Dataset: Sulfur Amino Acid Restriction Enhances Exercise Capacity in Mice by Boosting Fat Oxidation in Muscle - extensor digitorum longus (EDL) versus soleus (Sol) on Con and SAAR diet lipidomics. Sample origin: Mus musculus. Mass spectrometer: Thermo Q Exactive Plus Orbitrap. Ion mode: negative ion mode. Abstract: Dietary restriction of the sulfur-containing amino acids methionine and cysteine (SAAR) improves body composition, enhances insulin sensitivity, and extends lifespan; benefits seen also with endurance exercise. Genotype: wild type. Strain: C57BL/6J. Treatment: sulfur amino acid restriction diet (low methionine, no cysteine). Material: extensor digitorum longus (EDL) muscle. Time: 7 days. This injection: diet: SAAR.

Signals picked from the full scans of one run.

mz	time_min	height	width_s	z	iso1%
963.907	17.02	5.2e4	22	-	-
794.543	17.02	4.5e4	11	-	-
631.508	17.02	4.0e4	7	-	-
789.769	17.05	5.3e4	14	-	-
649.589	17.05	4.1e4	11	-	-
985.883	17.07	8.1e4	131	-	-
969.887	17.07	4.6e4	10	-	-
720.355	17.09	5.6e4	20	-	-
295.155	17.09	5.6e4	81	-	-
994.796	17.09	5.3e4	18	-	-
914.730	17.09	5.0e4	10	-	-
552.341	17.09	4.7e4	10	-	-
807.422	17.09	4.3e4	6	-	-
822.645	17.09	3.8e4	10	-	-
681.567	17.12	8.8e4	14	-	-
331.177	17.12	5.3e4	11	-	-
419.240	17.12	3.5e4	13	-	-
682.637	17.14	9.5e4	14	-	-
379.156	17.14	7.5e4	256	-	-
759.972	17.14	7.3e4	14	-	-
935.875	17.14	5.6e4	28	-	-
689.965	17.14	4.4e4	7	-	-
726.667	17.16	1.1e5	15	-	-
752.676	17.16	7.5e4	8	-	-
283.118	17.16	6.5e4	8	-	-
202.940	17.16	5.2e4	13	-	-
301.166	17.16	5.0e4	7	-	-
427.354	17.16	4.5e4	7	-	-
535.546	17.19	1.0e5	42	-	-
795.538	17.19	6.5e4	38	-	-
292.025	17.19	5.1e4	14	-	-
796.592	17.19	5.0e4	65	-	-
234.976	17.19	4.3e4	13	-	-
207.103	17.19	4.2e4	15	-	-
780.393	17.21	1.0e5	15	-	-
366.271	17.21	6.2e4	87	-	-
761.313	17.21	5.9e4	30	-	-
295.264	17.21	4.7e4	17	-	-
856.423	17.23	7.0e4	8	-	-
270.252	17.26	5.1e4	35	-	-
453.395	17.26	4.6e4	24	-	-
219.175	17.26	4.5e4	13	-	-
285.171	17.26	3.8e4	13	-	-
255.365	17.28	8.2e4	72	-	-
646.954	17.28	5.3e4	27	-	-
490.302	17.28	4.8e4	22	-	-
341.206	17.28	4.2e4	20	-	-
269.140	17.30	4.9e4	25	-	-
343.213	17.30	4.0e4	8	-	-
906.673	17.33	9.1e4	10	-	-
760.273	17.33	8.0e4	18	-	-
347.171	17.33	7.1e4	28	-	-
312.299	17.33	6.4e4	81	-	-
665.966	17.33	5.1e4	35	-	-
977.797	17.33	5.0e4	14	-	-
363.252	17.33	4.8e4	51	-	-
217.108	17.33	4.6e4	13	-	-
789.664	17.35	6.8e4	107	-	-
255.361	17.35	6.6e4	8	-	-
691.962	17.35	5.7e4	53	-	-
405.213	17.35	4.9e4	17	-	-
415.197	17.35	4.7e4	31	-	-
241.001	17.35	4.6e4	25	-	-
259.082	17.35	4.5e4	22	-	-
809.614	17.35	4.0e4	11	-	-
225.186	17.35	3.8e4	13	-	-
821.562	17.35	3.8e4	8	-	-
982.867	17.37	6.4e4	10	-	-
417.322	17.37	6.3e4	62	-	-
239.202	17.37	4.8e4	31	-	-
235.098	17.37	3.8e4	8	-	-
911.819	17.40	9.5e4	22	1	58
831.557	17.40	7.0e4	28	-	-
748.403	17.40	5.4e4	6	-	-
950.768	17.40	5.0e4	35	-	-
743.990	17.40	4.8e4	67	-	-
228.205	17.40	4.5e4	38	-	-
722.651	17.42	6.4e4	29	-	-
747.541	17.42	5.1e4	11	-	-
338.240	17.42	5.0e4	15	-	-
447.223	17.42	4.7e4	11	-	-
623.610	17.44	7.6e4	6	-	-
313.130	17.44	4.7e4	13	-	-
705.651	17.47	4.8e4	31	-	-
283.113	17.49	8.0e4	58	-	-
631.470	17.49	6.0e4	70	-	-
301.218	17.49	5.6e4	18	-	-
689.966	17.49	5.4e4	28	-	-
213.113	17.49	5.2e4	66	-	-
694.556	17.49	4.9e4	29	-	-
994.795	17.49	4.7e4	18	-	-
550.565	17.49	4.4e4	20	-	-
793.656	17.51	5.3e4	6	-	-
243.087	17.51	5.0e4	10	-	-
310.177	17.51	4.8e4	14	-	-
371.208	17.51	4.3e4	29	-	-
277.145	17.54	6.1e4	60	-	-
720.355	17.54	6.0e4	17	-	-
773.639	17.54	5.7e4	101	-	-
267.144	17.54	5.4e4	87	-	-
503.229	17.54	5.3e4	93	-	-
257.176	17.54	5.2e4	11	-	-
777.421	17.54	4.9e4	10	-	-
371.171	17.54	4.4e4	11	-	-
507.515	17.54	4.2e4	13	-	-
549.561	17.56	8.8e4	51	-	-
663.969	17.56	4.0e4	6	-	-
744.293	17.58	6.7e4	55	-	-
475.256	17.58	4.1e4	15	-	-
759.947	17.61	7.4e4	10	-	-
834.604	17.61	5.6e4	35	-	-
479.254	17.61	5.0e4	25	-	-
421.204	17.63	9.8e4	260	-	-
831.817	17.63	5.8e4	10	-	-
491.317	17.63	5.5e4	59	-	-
219.175	17.63	5.4e4	27	-	-
307.158	17.63	5.1e4	13	-	-
773.812	17.65	8.0e4	49	1	77
780.708	17.65	7.0e4	11	-	-
699.545	17.65	5.2e4	15	-	-
548.016	17.65	4.8e4	18	-	-
744.275	17.68	9.3e4	27	-	-
761.295	17.68	9.1e4	27	-	-
713.586	17.68	6.5e4	98	-	-
447.224	17.68	5.8e4	20	-	-
935.876	17.68	5.4e4	27	-	-
299.114	17.68	5.1e4	63	-	-
749.060	17.68	4.5e4	17	-	-
427.354	17.68	4.1e4	11	-	-
747.541	17.68	3.9e4	7	-	-
383.317	17.70	6.1e4	36	-	-
338.240	17.70	4.9e4	20	-	-
327.254	17.70	4.7e4	11	-	-
503.250	17.72	6.2e4	28	-	-
441.251	17.72	5.4e4	39	-	-
415.234	17.75	5.1e4	17	-	-
285.171	17.75	4.8e4	7	-	-
329.124	17.75	4.1e4	21	-	-
424.424	17.77	5.1e4	13	-	-
313.130	17.79	6.1e4	22	-	-
311.223	17.79	6.0e4	39	-	-
971.756	17.79	5.9e4	6	-	-
259.155	17.79	5.9e4	35	-	-
820.654	17.79	5.0e4	25	-	-
212.006	17.79	4.5e4	10	-	-
722.671	17.82	7.4e4	6	-	-
311.150	17.82	7.2e4	117	-	-
405.213	17.82	5.5e4	7	-	-
736.213	17.82	5.1e4	18	-	-
255.363	17.84	8.9e4	41	-	-
283.118	17.84	7.1e4	38	-	-
490.302	17.84	5.8e4	24	-	-
283.416	17.86	9.4e4	58	-	-
646.954	17.86	5.3e4	18	-	-
977.796	17.86	5.2e4	18	-	-
479.254	17.86	4.7e4	15	-	-
234.158	17.86	4.5e4	15	-	-
665.966	17.86	4.5e4	10	-	-
493.266	17.86	4.4e4	28	-	-
210.987	17.86	4.3e4	7	-	-
427.306	17.89	7.9e4	66	-	-
519.149	17.89	7.5e4	93	-	-
259.082	17.89	6.6e4	39	-	-
906.534	17.89	5.4e4	31	-	-
371.124	17.89	5.1e4	25	-	-
429.213	17.89	5.0e4	13	-	-
728.533	17.89	4.7e4	20	-	-
275.169	17.89	4.1e4	8	-	-
341.161	17.91	6.6e4	163	-	-
404.105	17.91	6.3e4	215	-	-
689.966	17.91	5.3e4	10	-	-
219.846	17.91	5.0e4	22	-	-
798.720	17.93	8.9e4	14	-	-
773.599	17.93	6.9e4	7	-	-
363.252	17.93	5.6e4	13	-	-
727.568	17.93	5.4e4	45	-	-
389.273	17.96	7.8e4	7	-	-
758.650	17.96	6.0e4	18	-	-
720.354	17.96	5.6e4	13	-	-
671.585	17.96	5.4e4	13	-	-
307.158	17.96	4.7e4	21	-	-
475.255	17.96	4.6e4	15	-	-
768.711	17.98	9.0e4	14	1	55
577.593	17.98	8.1e4	46	-	-
803.631	17.98	7.4e4	86	-	-
747.644	17.98	6.4e4	58	-	-
811.730	17.98	6.4e4	8	-	-
216.880	17.98	6.2e4	135	-	-
283.118	17.98	6.0e4	18	-	-
661.917	17.98	5.2e4	14	-	-
239.093	17.98	4.6e4	27	-	-
269.140	18.00	6.1e4	46	-	-
339.145	18.00	4.8e4	15	-	-
821.562	18.03	5.5e4	20	-	-
772.362	18.03	5.4e4	8	-	-
292.025	18.03	5.1e4	11	-	-
748.387	18.05	9.5e4	118	-	-
737.686	18.05	7.7e4	7	-	-
257.176	18.05	5.7e4	29	-	-
338.240	18.05	5.5e4	15	-	-
834.604	18.05	5.2e4	35	-	-
873.864	18.05	4.9e4	8	-	-
745.291	18.05	4.3e4	18	-	-
225.113	18.07	6.4e4	50	-	-
271.192	18.07	5.7e4	38	-	-
271.155	18.07	5.6e4	31	-	-
734.941	18.07	5.0e4	13	-	-
201.941	18.07	4.7e4	10	-	-
805.648	18.07	4.3e4	11	-	-
736.683	18.10	8.6e4	8	-	-
301.218	18.10	5.9e4	13	-	-
935.876	18.10	5.7e4	21	-	-
941.857	18.10	5.4e4	27	-	-
736.223	18.10	5.3e4	13	-	-
495.216	18.10	5.0e4	13	-	-
371.171	18.10	4.9e4	8	-	-
591.608	18.12	9.5e4	45	-	-
836.456	18.12	9.0e4	8	-	-
817.584	18.12	7.7e4	180	-	-
411.348	18.12	6.1e4	77	-	-
721.029	18.12	5.8e4	14	-	-
722.651	18.12	4.9e4	14	-	-
719.345	18.12	4.6e4	8	-	-
427.234	18.12	4.3e4	17	-	-
443.228	18.14	6.6e4	20	-	-
821.607	18.14	6.5e4	35	-	-
355.176	18.14	4.7e4	10	-	-
863.618	18.17	9.1e4	160	-	-
911.819	18.17	5.4e4	17	-	-
441.252	18.17	5.0e4	13	-	-
371.124	18.19	6.2e4	31	-	-
497.215	18.19	5.7e4	10	-	-
720.355	18.19	4.9e4	15	-	-
808.740	18.21	5.9e4	10	-	-
439.379	18.21	4.8e4	29	-	-
331.140	18.24	6.4e4	115	-	-
301.166	18.24	5.8e4	38	-	-
287.150	18.24	5.4e4	42	-	-
879.507	18.24	4.9e4	10	-	-
791.637	18.26	6.3e4	25	-	-
994.794	18.26	5.9e4	18	-	-
383.317	18.26	5.3e4	27	-	-
773.640	18.26	5.2e4	29	-	-
843.853	18.29	8.2e4	27	-	-
505.499	18.29	7.5e4	7	-	-
283.111	18.31	9.3e4	57	-	-
807.608	18.31	8.3e4	142	-	-
744.265	18.31	7.2e4	6	-	-
283.413	18.31	6.3e4	6	-	-
347.171	18.31	5.9e4	36	-	-
219.845	18.31	5.4e4	13	-	-
327.218	18.31	5.3e4	29	-	-
405.213	18.31	4.8e4	27	-	-
836.457	18.33	8.6e4	10	1	60
327.145	18.33	6.9e4	123	-	-
734.944	18.33	6.2e4	14	-	-
270.252	18.33	5.9e4	84	-	-
709.647	18.33	5.9e4	17	-	-
950.769	18.33	5.5e4	8	-	-
999.770	18.33	5.2e4	29	-	-
488.151	18.33	5.0e4	14	-	-
387.166	18.36	6.7e4	20	-	-
849.679	18.36	6.3e4	8	-	-
417.322	18.36	5.8e4	43	-	-
202.903	18.36	5.8e4	39	-	-
453.395	18.36	4.8e4	14	-	-
418.195	18.36	4.4e4	13	-	-
313.175	18.38	6.5e4	67	-	-
726.672	18.38	5.9e4	22	-	-
694.557	18.38	5.3e4	25	-	-
445.244	18.38	4.8e4	11	-	-
671.584	18.38	4.8e4	13	-	-
363.252	18.38	4.7e4	13	-	-
255.102	18.40	9.4e4	84	-	-
283.155	18.40	6.2e4	53	-	-
297.171	18.40	6.0e4	18	-	-
464.287	18.40	6.0e4	8	-	-
341.270	18.40	5.8e4	36	-	-
646.954	18.40	5.0e4	21	-	-
761.927	18.40	4.8e4	15	-	-
325.311	18.43	6.6e4	167	-	-
401.218	18.43	5.7e4	36	-	-
796.740	18.45	9.9e4	14	-	-
825.622	18.45	9.3e4	25	-	-
241.001	18.45	7.0e4	50	-	-
454.171	18.45	6.2e4	8	-	-
782.589	18.45	6.0e4	86	-	-
454.209	18.45	5.9e4	49	-	-
803.631	18.47	7.5e4	14	-	-
313.130	18.47	6.8e4	28	-	-
689.966	18.47	5.2e4	34	-	-
463.234	18.47	5.0e4	17	-	-
494.225	18.47	4.3e4	8	-	-
990.926	18.50	9.1e4	11	-	-
752.715	18.50	8.7e4	8	-	-
493.499	18.52	1.1e5	17	-	-
311.150	18.52	7.8e4	36	-	-
935.875	18.52	6.5e4	17	-	-
297.135	18.52	6.0e4	45	-	-
820.654	18.52	5.9e4	29	-	-
207.103	18.52	4.7e4	8	-	-
210.987	18.54	6.5e4	35	-	-
994.794	18.54	6.5e4	39	-	-
479.254	18.54	5.7e4	20	-	-
791.635	18.54	5.7e4	11	-	-
379.083	18.54	5.2e4	8	-	-
985.884	18.54	4.5e4	13	-	-
619.641	18.57	8.2e4	39	-	-
764.713	18.57	8.2e4	7	-	-
971.876	18.57	6.6e4	21	-	-
213.077	18.57	6.4e4	66	-	-
497.215	18.57	5.9e4	24	-	-
234.158	18.57	5.5e4	31	-	-
385.140	18.57	5.4e4	74	-	-
747.644	18.57	5.4e4	21	-	-
403.264	18.59	7.4e4	188	-	-
461.145	18.59	5.9e4	17	-	-
366.271	18.59	5.5e4	29	-	-
862.594	18.59	5.5e4	11	-	-
821.562	18.61	5.4e4	17	-	-
447.224	18.61	5.2e4	20	-	-
552.341	18.61	5.2e4	17	-	-
985.843	18.64	9.1e4	8	1	71
957.851	18.64	8.0e4	167	-	-
375.166	18.64	6.9e4	59	-	-
411.348	18.64	6.6e4	28	-	-
445.244	18.64	5.2e4	18	-	-
283.417	18.66	9.2e4	38	-	-
633.656	18.66	8.7e4	43	-	-
246.953	18.66	8.0e4	69	-	-
239.092	18.66	6.0e4	27	-	-
219.845	18.66	5.6e4	11	-	-
201.904	18.66	5.2e4	46	-	-
697.590	18.66	5.2e4	13	-	-
299.223	18.66	4.8e4	10	-	-
885.901	18.68	8.8e4	14	1	78
204.940	18.68	8.6e4	149	-	-
257.176	18.68	7.8e4	42	-	-
415.234	18.68	6.6e4	21	-	-
415.197	18.68	5.8e4	25	-	-
714.301	18.71	4.9e4	13	-	-
405.213	18.71	4.8e4	6	-	-
519.149	18.73	6.2e4	11	-	-
787.828	18.73	5.6e4	14	-	-
288.998	18.73	5.5e4	13	-	-
722.650	18.75	7.1e4	35	-	-
660.917	18.75	7.0e4	45	-	-
327.218	18.75	6.3e4	32	-	-
477.234	18.75	6.0e4	22	-	-
747.645	18.75	5.9e4	14	-	-
587.266	18.75	5.6e4	17	-	-
453.395	18.75	5.2e4	36	-	-
821.645	18.78	8.6e4	50	-	-
992.815	18.78	7.7e4	45	-	-
228.977	18.78	6.5e4	10	-	-
454.171	18.78	6.3e4	27	-	-
423.180	18.78	5.6e4	6	-	-
864.487	18.80	6.7e4	8	-	-
763.278	18.80	5.2e4	10	-	-
978.463	18.82	1.1e5	11	1	67
761.300	18.82	8.9e4	6	-	-
255.364	18.82	8.7e4	48	-	-
382.377	18.82	6.2e4	28	-	-
736.226	18.82	6.1e4	18	-	-
758.935	18.82	6.0e4	7	-	-
443.227	18.82	5.2e4	25	-	-
310.177	18.85	6.4e4	43	-	-
371.124	18.85	6.3e4	28	-	-
287.150	18.85	5.4e4	13	-	-
661.687	18.87	7.8e4	36	-	-
225.113	18.87	6.6e4	28	-	-
789.663	18.87	6.3e4	32	-	-
212.006	18.87	5.4e4	18	-	-
239.202	18.87	5.2e4	36	-	-
820.653	18.87	5.0e4	14	-	-
780.745	18.92	9.7e4	11	-	-
734.570	18.92	7.5e4	230	-	-
347.171	18.92	7.0e4	28	-	-
807.608	18.92	6.3e4	32	-	-
985.883	18.92	6.2e4	29	-	-
227.981	18.92	5.8e4	13	-	-
734.956	18.92	5.6e4	18	-	-
244.957	18.92	5.4e4	21	-	-
371.207	18.92	5.1e4	14	-	-
825.632	18.94	8.3e4	14	-	-
210.986	18.94	7.2e4	20	-	-
599.527	18.96	6.7e4	7	-	-
461.239	18.96	6.5e4	115	-	-
758.650	18.96	6.2e4	7	-	-
269.103	18.96	5.6e4	24	-	-
463.234	18.99	6.0e4	15	-	-
723.541	18.99	5.1e4	15	-	-
761.932	18.99	5.0e4	10	-	-
275.150	18.99	4.9e4	13	-	-
521.530	19.01	9.0e4	15	-	-
297.171	19.01	5.7e4	11	-	-
796.541	19.01	5.6e4	7	-	-
479.255	19.03	6.9e4	27	-	-
927.947	19.03	6.5e4	10	-	-
441.251	19.03	5.6e4	45	-	-
